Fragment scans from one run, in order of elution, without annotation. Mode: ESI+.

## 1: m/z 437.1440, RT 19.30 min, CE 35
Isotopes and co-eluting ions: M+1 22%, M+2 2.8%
285.1393 100; 419.0262 43; 267.1552 31; 291.1723 23; 401.2013 16; 357.0464 15; 315.0710 9; 333.2048 6; 296.9904 5; 383.0878 5; 273.1523 4; 249.0930 4.

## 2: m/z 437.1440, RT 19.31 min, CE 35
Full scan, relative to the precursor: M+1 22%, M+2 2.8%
285.0419 100; 418.9893 44; 267.0729 29; 291.0925 19; 401.0386 14; 357.0287 12; 315.0352 10; 286.0800 9; 333.0242 6; 383.0900 6; 420.0365 6; 273.0871 5; 296.9350 5; 268.0821 3; 402.0378 3; 249.2290 2; 279.0652 2; 205.1940 2; 292.1174 2.

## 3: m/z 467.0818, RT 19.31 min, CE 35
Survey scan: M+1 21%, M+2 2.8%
449.0312 100; 237.0170 63; 153.0221 43; 297.0019 20; 278.9899 19; 261.0267 12; 450.0677 9; 431.0473 4; 285.0547 4; 191.0450 3; 209.0785 3; 238.1645 2; 233.1361 2; 266.9908 2.

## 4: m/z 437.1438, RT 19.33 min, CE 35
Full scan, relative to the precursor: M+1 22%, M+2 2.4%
285.0682 100; 419.0441 45; 267.1309 29; 291.1551 25; 401.0447 15; 357.0311 14; 315.0719 10; 333.0964 7; 383.1609 6; 273.1335 5; 296.9554 5; 249.1261 4; 279.1273 3; 205.1651 3; 163.1186 2.

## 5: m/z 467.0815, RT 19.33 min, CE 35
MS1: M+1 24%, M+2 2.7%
449.0015 100; 237.0498 63; 153.0631 43; 279.0016 17; 297.0341 16; 261.0555 10; 449.9804 8; 285.1897 5; 431.0151 4; 191.1182 3; 209.0841 3; 267.0965 3.

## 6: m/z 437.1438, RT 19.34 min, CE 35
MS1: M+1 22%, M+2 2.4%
285.0349 100; 419.0150 47; 267.0415 28; 291.1017 22; 401.0144 14; 357.0250 12; 286.0703 10; 315.0707 9; 420.1203 7; 333.1327 7; 273.1603 5; 297.0020 4; 383.1313 3; 268.1313 3; 402.0102 3; 249.1634 3; 279.0379 2; 358.1141 2; 163.1609 2.

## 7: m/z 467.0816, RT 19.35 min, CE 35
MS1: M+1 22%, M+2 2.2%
449.0288 100; 237.0753 61; 153.0336 40; 297.0583 16; 279.0151 16; 261.0419 10; 285.1088 8; 450.0201 6; 191.0959 4; 431.0058 4; 209.1372 3; 267.0056 2.

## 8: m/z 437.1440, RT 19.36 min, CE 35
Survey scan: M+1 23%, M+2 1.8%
285.0977 100; 419.0883 43; 267.0395 29; 291.1875 25; 401.0383 17; 357.0291 13; 315.0570 10; 333.1635 6; 273.1118 6; 383.0780 5; 297.0146 5; 249.1108 4; 163.0516 3; 205.1094 3; 279.1128 2.

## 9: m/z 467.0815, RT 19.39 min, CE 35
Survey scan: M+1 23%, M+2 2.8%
448.9974 100; 237.0561 60; 152.9952 44; 297.0609 17; 278.9727 16; 285.1478 11; 450.0371 10; 260.9982 9; 431.1770 5; 321.0287 3; 191.0046 3; 209.0508 3; 267.0600 2; 238.1479 2; 153.9754 2.

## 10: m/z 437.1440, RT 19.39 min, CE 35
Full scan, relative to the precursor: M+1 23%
285.0446 100; 418.9775 47; 267.0880 27; 291.1425 25; 401.0082 17; 357.0564 14; 315.1893 8; 333.0765 7; 383.0795 6; 273.1704 5; 297.0296 5; 249.1742 3; 163.1170 3; 205.0745 2; 279.0483 2.

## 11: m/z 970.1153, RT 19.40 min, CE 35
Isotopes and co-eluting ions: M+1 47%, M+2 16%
783.0296 100.

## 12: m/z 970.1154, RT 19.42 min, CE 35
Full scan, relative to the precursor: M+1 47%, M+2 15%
782.9267 100.

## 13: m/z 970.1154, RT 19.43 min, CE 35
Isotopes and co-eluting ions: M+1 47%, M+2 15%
784.0620 100; 783.0228 24.

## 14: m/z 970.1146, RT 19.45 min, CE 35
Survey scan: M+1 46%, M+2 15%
782.9504 100; 783.8281 3.

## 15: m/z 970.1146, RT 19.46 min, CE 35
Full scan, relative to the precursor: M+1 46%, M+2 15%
783.9763 100; 783.1391 29.

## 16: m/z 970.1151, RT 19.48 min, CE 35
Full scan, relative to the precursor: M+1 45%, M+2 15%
782.9588 100.

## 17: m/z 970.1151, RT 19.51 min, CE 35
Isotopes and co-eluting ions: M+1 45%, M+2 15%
782.8945 100.

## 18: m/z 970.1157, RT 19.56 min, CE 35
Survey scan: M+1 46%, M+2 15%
782.9577 100.

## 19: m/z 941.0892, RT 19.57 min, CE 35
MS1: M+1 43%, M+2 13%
476.9515 100; 303.1014 71; 621.0630 52; 277.1052 31; 459.0034 27; 603.0501 26; 429.0792 13; 431.0149 10; 448.9936 9; 584.9894 9; 275.1263 8; 557.1469 7; 495.0014 7; 922.7476 6; 467.0350 5; 403.0414 5; 321.1192 5; 575.2046 5; 285.1285 4; 447.0595 4; 566.8513 4; 411.1051 3.

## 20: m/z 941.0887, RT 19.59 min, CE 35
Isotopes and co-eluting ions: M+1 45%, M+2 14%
477.0069 100; 303.0173 80; 621.0215 70; 277.0061 35; 459.0327 30; 602.9804 29; 429.0273 15; 478.1924 14; 585.0128 12; 622.0786 12; 448.8981 11; 431.0590 11; 304.1230 10; 494.9254 8; 275.1056 6; 557.1617 5; 922.8931 5; 639.1213 4; 574.9155 4; 346.9825 4; 604.0296 4; 447.0518 4.

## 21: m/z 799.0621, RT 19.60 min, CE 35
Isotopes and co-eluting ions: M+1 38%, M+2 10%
337.0308 100; 319.0960 24; 763.0176 20; 780.8845 16; 275.0895 5; 744.8603 5; 273.1262 5; 245.1193 4; 247.0443 4; 462.9128 3; 445.1011 3; 301.0919 3; 235.0617 3; 762.3578 2; 291.0972 2.

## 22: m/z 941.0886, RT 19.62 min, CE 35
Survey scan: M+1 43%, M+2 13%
477.0381 100; 303.0473 75; 621.0380 69; 277.0949 36; 603.0369 29; 459.0561 26; 478.0751 17; 429.1268 15; 449.1112 13; 622.1193 11; 584.9621 9; 274.9799 9; 431.1069 9; 494.9383 9; 304.1003 9; 922.9275 7; 467.0249 6; 447.0898 5; 556.9902 4; 575.0616 4; 460.0073 4; 430.3608 4.

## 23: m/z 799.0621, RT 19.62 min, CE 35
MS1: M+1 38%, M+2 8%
337.0068 100; 319.0504 22; 762.8797 15; 780.8998 14; 338.0554 13; 272.9958 5; 763.9407 5; 275.0977 4; 781.9353 4; 247.1107 3; 245.0963 3; 462.9786 3; 301.0305 3; 320.1637 3; 235.0182 3; 444.9519 2; 744.8893 2; 263.0902 2.

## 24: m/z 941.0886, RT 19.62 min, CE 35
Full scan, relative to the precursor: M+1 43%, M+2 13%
477.0497 100; 302.9896 79; 621.0085 65; 277.0428 31; 602.9272 29; 458.9811 26; 478.0149 19; 429.0314 16; 622.1110 14; 449.0258 12; 304.1142 12; 585.0847 11; 494.9189 10; 431.0724 10; 275.1480 10; 922.8516 7; 460.0444 7; 604.0148 6; 557.0961 5; 575.1559 5; 301.2410 4; 278.1801 4.

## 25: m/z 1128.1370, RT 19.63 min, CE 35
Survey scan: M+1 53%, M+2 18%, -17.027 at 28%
940.9235 100; 621.0358 2.

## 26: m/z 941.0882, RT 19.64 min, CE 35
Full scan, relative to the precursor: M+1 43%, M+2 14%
477.0464 100; 303.0306 76; 621.0198 61; 277.0871 30; 602.9638 25; 459.0443 23; 478.0579 15; 429.0898 13; 431.0602 11; 622.0716 11; 449.1891 10; 304.1289 9; 585.0928 9; 494.7606 7; 922.8465 7; 275.0419 7; 574.9760 7; 460.1734 5; 321.0417 5; 557.0671 5; 604.1089 5; 447.0983 5.

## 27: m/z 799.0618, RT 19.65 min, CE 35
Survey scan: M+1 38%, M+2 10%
337.0289 100; 319.0044 21; 762.9088 19; 780.9307 13; 338.0292 13; 275.1008 6; 273.0139 5; 782.0286 4; 744.8206 4; 764.0780 4; 301.0352 4; 245.0961 3; 247.0564 3; 463.0005 3; 320.0480 3; 235.0494 3; 291.1198 2; 445.0176 2.

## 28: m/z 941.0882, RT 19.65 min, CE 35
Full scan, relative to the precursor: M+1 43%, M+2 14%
476.9894 100; 303.0647 77; 621.0661 71; 277.0876 33; 602.9680 29; 459.0311 27; 478.0459 20; 429.0377 17; 622.1078 16; 494.9714 14; 449.0104 11; 304.1237 9; 585.0239 8; 431.1116 8; 603.9872 7; 575.1064 7; 275.0512 7; 922.8179 6; 556.9984 6; 460.0421 5; 479.1396 5; 639.0312 4.

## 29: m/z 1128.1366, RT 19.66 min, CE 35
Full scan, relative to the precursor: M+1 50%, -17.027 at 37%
940.9459 100; 940.3424 10.

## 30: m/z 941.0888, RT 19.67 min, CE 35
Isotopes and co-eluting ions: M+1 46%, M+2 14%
477.0264 100; 303.0282 76; 621.0350 63; 459.0823 34; 277.0769 30; 602.9753 26; 478.0621 17; 448.9929 16; 429.1511 15; 621.9393 12; 585.0426 11; 922.8141 11; 304.0737 10; 494.9173 9; 431.0390 8; 275.0680 7; 557.0320 7; 575.1682 6; 321.0441 5; 364.9944 5; 285.1578 4; 403.0695 4.

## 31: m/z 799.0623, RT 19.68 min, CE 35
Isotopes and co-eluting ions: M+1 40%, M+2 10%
337.0760 100; 319.0640 20; 762.9304 15; 338.0646 13; 780.9555 13; 275.0105 6; 763.9984 6; 273.1395 5; 744.9631 4; 462.9096 3; 235.0645 3; 782.0919 3; 247.0681 3; 301.0565 3; 444.9734 3; 263.1393 3; 245.0840 3; 320.0966 2; 291.0343 2.

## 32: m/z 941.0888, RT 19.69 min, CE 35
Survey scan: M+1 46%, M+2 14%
477.0644 100; 303.0573 78; 621.0700 51; 277.0898 35; 602.9698 28; 459.0410 27; 478.0089 20; 429.0457 16; 622.0175 14; 304.0445 13; 449.0174 11; 584.9376 8; 495.0548 8; 431.0521 7; 275.0351 7; 603.9763 7; 557.0309 6; 459.9992 6; 922.8735 5; 467.0452 5; 575.0422 5; 278.1466 4.

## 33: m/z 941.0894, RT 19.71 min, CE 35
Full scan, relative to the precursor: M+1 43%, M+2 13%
477.0451 100; 303.0468 82; 621.0370 65; 277.1016 33; 459.0462 31; 602.9513 23; 429.1247 16; 448.9712 13; 478.0934 12; 494.9148 11; 431.0494 10; 622.1453 10; 304.0847 10; 275.1205 8; 584.9870 8; 922.7352 6; 557.2445 5; 467.0291 5; 447.2015 4; 604.0414 4; 285.0130 4; 575.1100 4.

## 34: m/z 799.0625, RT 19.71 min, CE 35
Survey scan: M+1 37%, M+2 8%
337.0380 100; 319.0243 22; 762.9421 18; 338.1316 13; 780.8521 12; 275.1310 5; 273.0041 4; 764.0181 4; 782.0582 4; 463.0000 3; 247.1475 3; 235.0218 3; 301.1010 3; 445.0156 3; 744.9124 3; 245.0959 3; 320.0724 2.

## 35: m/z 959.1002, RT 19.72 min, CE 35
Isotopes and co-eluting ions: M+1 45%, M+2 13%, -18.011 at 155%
476.9954 100; 459.0138 64; 940.9074 52; 303.0521 30; 602.9213 29; 621.0574 25; 449.0397 25; 339.0129 22; 584.9656 19; 494.9399 16; 922.8619 16; 431.0906 15; 478.0400 15; 275.0943 13; 320.9591 13; 941.9694 13; 447.0096 11; 429.0917 10; 460.1359 9; 604.0766 8; 575.2235 8; 557.0450 6.

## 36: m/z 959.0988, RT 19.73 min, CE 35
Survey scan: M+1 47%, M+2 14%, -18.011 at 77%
476.9990 100; 458.9846 51; 940.9267 41; 602.9830 32; 303.1409 28; 339.0970 27; 449.0340 25; 585.0271 22; 620.9730 20; 321.0416 14; 478.1119 14; 275.0857 12; 922.9207 12; 431.1662 11; 495.0922 10; 941.8372 9; 429.0372 8; 575.1886 7; 585.9363 6; 460.1003 6; 557.3090 6; 923.9554 5.

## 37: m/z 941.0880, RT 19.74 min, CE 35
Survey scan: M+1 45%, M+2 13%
477.0354 100; 303.0734 70; 621.0386 59; 458.9888 32; 277.1306 31; 602.8942 29; 429.0137 14; 478.1830 14; 622.1136 11; 448.9496 11; 585.0062 10; 494.9031 10; 275.0681 8; 304.1343 7; 431.1022 7; 922.9318 5; 557.1013 5; 460.2073 5; 575.2003 5; 285.0220 5; 604.0167 4; 567.1396 4.

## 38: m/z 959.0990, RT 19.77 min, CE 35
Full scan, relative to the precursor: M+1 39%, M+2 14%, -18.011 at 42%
477.0226 100; 459.0082 47; 940.9243 33; 602.9290 30; 303.0146 28; 339.0457 23; 449.0082 21; 584.9901 16; 494.9202 16; 620.9677 16; 321.0954 15; 431.0788 13; 275.1383 12; 922.8192 11; 478.0515 11; 941.9680 10; 460.1035 9; 575.0854 8; 429.0447 6; 604.0786 6; 447.0710 5; 465.0231 5.

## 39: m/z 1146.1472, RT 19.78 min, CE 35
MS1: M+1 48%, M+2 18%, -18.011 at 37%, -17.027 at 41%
958.9749 100; 959.9840 24.

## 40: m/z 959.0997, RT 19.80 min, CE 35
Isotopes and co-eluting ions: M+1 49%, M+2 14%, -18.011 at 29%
476.9708 100; 459.0084 67; 940.9621 47; 303.0579 35; 602.9496 35; 339.0872 31; 449.0475 22; 584.9912 20; 922.7834 20; 620.9590 20; 275.0949 19; 430.9922 18; 321.0625 15; 478.0444 14; 429.0792 11; 942.0547 11; 495.0623 10; 460.1971 7; 575.0580 7; 465.1065 6; 604.0192 6; 402.8269 6.

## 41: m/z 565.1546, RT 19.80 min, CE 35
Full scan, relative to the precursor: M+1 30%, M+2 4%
547.0845 100; 529.0999 33; 511.0562 19; 427.1264 17; 499.0745 17; 548.0724 16; 530.0939 8; 445.1274 7; 481.0975 7; 457.1072 6; 469.1397 5; 500.0634 5; 512.1202 5; 428.2177 4; 409.0955 3; 482.1868 2.

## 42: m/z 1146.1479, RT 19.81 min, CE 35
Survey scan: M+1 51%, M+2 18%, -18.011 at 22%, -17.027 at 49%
958.9929 100.

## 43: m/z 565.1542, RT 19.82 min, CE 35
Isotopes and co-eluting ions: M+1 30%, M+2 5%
547.0711 100; 529.0659 33; 499.0934 19; 548.0816 17; 511.0817 17; 427.0755 17; 445.0710 8; 481.0528 7; 530.0944 7; 457.1224 6; 469.1033 5; 500.1649 5; 428.1562 4; 512.1061 4; 409.0956 3; 475.0880 2.

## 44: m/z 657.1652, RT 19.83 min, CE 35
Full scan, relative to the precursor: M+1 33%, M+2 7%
495.0552 100; 333.2298 22.

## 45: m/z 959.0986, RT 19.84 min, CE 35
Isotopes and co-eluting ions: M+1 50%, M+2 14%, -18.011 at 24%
476.9715 100; 459.0544 56; 940.9631 39; 303.0437 34; 339.1237 32; 603.0740 28; 448.9354 24; 275.1455 18; 621.0765 17; 431.1082 16; 585.0851 16; 321.1347 12; 922.8110 11; 495.0204 10; 575.0688 9; 466.9794 7; 429.0452 6; 403.0371 6; 465.1063 5; 329.0625 5; 557.0660 5; 347.1734 5.

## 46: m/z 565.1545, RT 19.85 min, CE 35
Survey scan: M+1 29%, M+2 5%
547.0420 100; 529.0137 32; 548.1374 20; 499.0733 19; 511.1205 16; 427.0529 16; 445.1164 10; 530.0876 8; 481.1002 6; 469.2230 5; 457.1053 5; 512.0889 5; 500.1423 5; 428.1447 4; 409.1090 3; 446.1528 2.

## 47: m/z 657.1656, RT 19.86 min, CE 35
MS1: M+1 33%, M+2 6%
495.0208 100; 333.1251 21.

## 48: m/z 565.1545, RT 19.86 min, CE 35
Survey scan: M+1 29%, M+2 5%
547.0692 100; 529.1011 25; 548.0927 24; 499.0894 14; 427.1046 12; 511.0789 12; 445.0878 8; 530.1289 7; 457.0927 5; 481.1243 5; 549.1700 5; 500.1188 4; 469.1566 4; 512.1507 4; 428.2236 3.

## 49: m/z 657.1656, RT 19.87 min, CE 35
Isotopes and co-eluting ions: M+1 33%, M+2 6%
495.0328 100; 333.0702 23; 496.1240 8; 334.1360 2.

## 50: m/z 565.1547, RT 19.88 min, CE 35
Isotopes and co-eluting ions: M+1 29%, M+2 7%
547.0555 100; 529.0831 32; 499.0815 20; 548.1008 19; 511.1630 16; 427.0813 16; 445.1298 9; 481.1216 8; 530.2010 7; 457.0795 7; 500.1231 5; 469.0423 5; 512.1762 4; 428.1304 3; 409.1029 3; 482.2460 2.

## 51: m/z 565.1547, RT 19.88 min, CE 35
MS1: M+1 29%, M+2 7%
547.0121 100; 529.0585 28; 548.0888 24; 499.0580 16; 427.1046 13; 511.0465 13; 530.0829 9; 445.1103 8; 481.0504 6; 500.0734 5; 457.0934 5; 512.1330 5; 469.0728 4; 549.0954 4; 428.1064 3; 409.1751 2.

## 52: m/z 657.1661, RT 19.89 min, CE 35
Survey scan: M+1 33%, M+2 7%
495.0195 100; 333.1304 22.

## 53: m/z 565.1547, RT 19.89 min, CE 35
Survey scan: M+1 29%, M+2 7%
547.1379 100; 548.0854 38; 529.1519 29; 427.1530 14; 511.1564 14; 499.1470 13; 530.1495 12; 549.0865 7; 445.1131 7; 500.1688 7; 512.1445 6; 428.2260 5; 481.1746 5; 457.1333 4; 469.1663 3; 446.1837 3; 531.1465 2; 482.1492 2; 409.1707 2.

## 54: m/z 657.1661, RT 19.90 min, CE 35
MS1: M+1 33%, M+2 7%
496.1060 100; 494.9998 29; 333.1202 24; 334.1345 20; 599.9387 2.

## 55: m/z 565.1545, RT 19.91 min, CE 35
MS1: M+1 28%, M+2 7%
547.0667 100; 529.0675 36; 548.0799 21; 499.0772 20; 511.0970 19; 427.1064 19; 445.0712 9; 530.1779 8; 481.1144 7; 457.0859 6; 512.1058 6; 500.1337 5; 469.2004 5; 428.2019 4; 409.1581 3; 482.1187 3.

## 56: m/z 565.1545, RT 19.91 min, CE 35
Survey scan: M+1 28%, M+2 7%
547.0513 100; 529.0182 31; 548.0427 24; 499.0849 16; 427.0770 15; 511.1003 15; 530.1029 9; 445.1240 8; 481.1069 5; 457.0541 5; 500.1463 5; 512.0950 5; 549.0792 4; 469.1379 4; 428.1536 4; 409.1533 2.

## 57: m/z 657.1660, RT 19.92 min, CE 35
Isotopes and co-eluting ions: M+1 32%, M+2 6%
495.0250 100; 333.1070 23.

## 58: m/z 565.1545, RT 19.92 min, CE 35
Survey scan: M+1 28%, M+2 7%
547.0538 100; 548.0948 42; 529.0887 32; 427.1270 16; 511.1115 16; 499.1573 14; 530.1738 14; 549.0620 9; 512.1445 8; 500.1367 7; 445.1227 7; 428.1589 7; 481.1957 4; 457.0809 4; 531.1381 3; 482.1854 3; 469.1447 3; 446.1398 3; 409.0839 2; 475.1166 2.

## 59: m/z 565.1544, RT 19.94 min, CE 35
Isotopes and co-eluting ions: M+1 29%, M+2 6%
547.0305 100; 529.0627 38; 548.0601 23; 427.0652 22; 511.1299 21; 499.0836 21; 530.0916 9; 481.1207 8; 445.1027 7; 512.1802 6; 428.0958 5; 500.1536 5; 457.0776 5; 469.1356 4; 409.0467 4; 475.0792 2; 482.1528 2.

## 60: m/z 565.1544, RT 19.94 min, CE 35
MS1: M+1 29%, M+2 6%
547.0616 100; 529.1035 34; 548.1006 23; 511.1169 20; 427.0810 19; 499.1382 15; 530.1117 11; 445.0243 8; 481.1475 6; 512.1777 5; 428.1301 5; 500.1348 4; 457.0901 4; 549.1239 4; 469.1522 3; 409.1359 3.

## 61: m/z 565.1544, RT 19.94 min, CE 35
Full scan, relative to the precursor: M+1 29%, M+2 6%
547.0223 100; 548.0923 45; 529.1025 34; 427.1409 19; 530.1183 18; 511.1457 18; 499.0537 13; 549.1107 10; 512.1871 8; 428.1140 8; 500.1439 8; 445.1313 6; 481.1240 5; 531.1070 4; 457.1445 4; 482.1649 3; 469.1833 2; 475.1895 2; 446.1544 2; 409.1210 2.

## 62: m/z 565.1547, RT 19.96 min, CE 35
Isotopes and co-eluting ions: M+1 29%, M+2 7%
547.1071 100; 529.0646 42; 511.0333 23; 427.1302 22; 499.0598 20; 548.1645 18; 530.1769 10; 445.1312 9; 481.1014 8; 457.1002 6; 512.1459 6; 428.1366 5; 469.1260 4; 500.1210 4; 409.0972 4; 475.1697 3.

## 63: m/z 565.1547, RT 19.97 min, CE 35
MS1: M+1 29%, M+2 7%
547.0160 100; 529.0456 33; 548.0520 25; 427.0702 19; 511.1130 18; 499.0766 16; 530.0895 9; 445.0511 7; 481.1402 6; 512.1550 6; 500.1385 5; 457.1076 4; 428.1098 4; 549.1052 3; 469.1384 3; 409.1261 3; 531.1454 2; 475.1699 2.

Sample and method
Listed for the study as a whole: Jatropha curcas, blank sample
Instrument: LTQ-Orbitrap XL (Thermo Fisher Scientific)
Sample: tissue: fruit; organism: Jatropha curcas; dev stage: stage 1 (female flower-buds)
Dataset: Comparison of fruit metabolites among developmental stages of Jatropha curcas
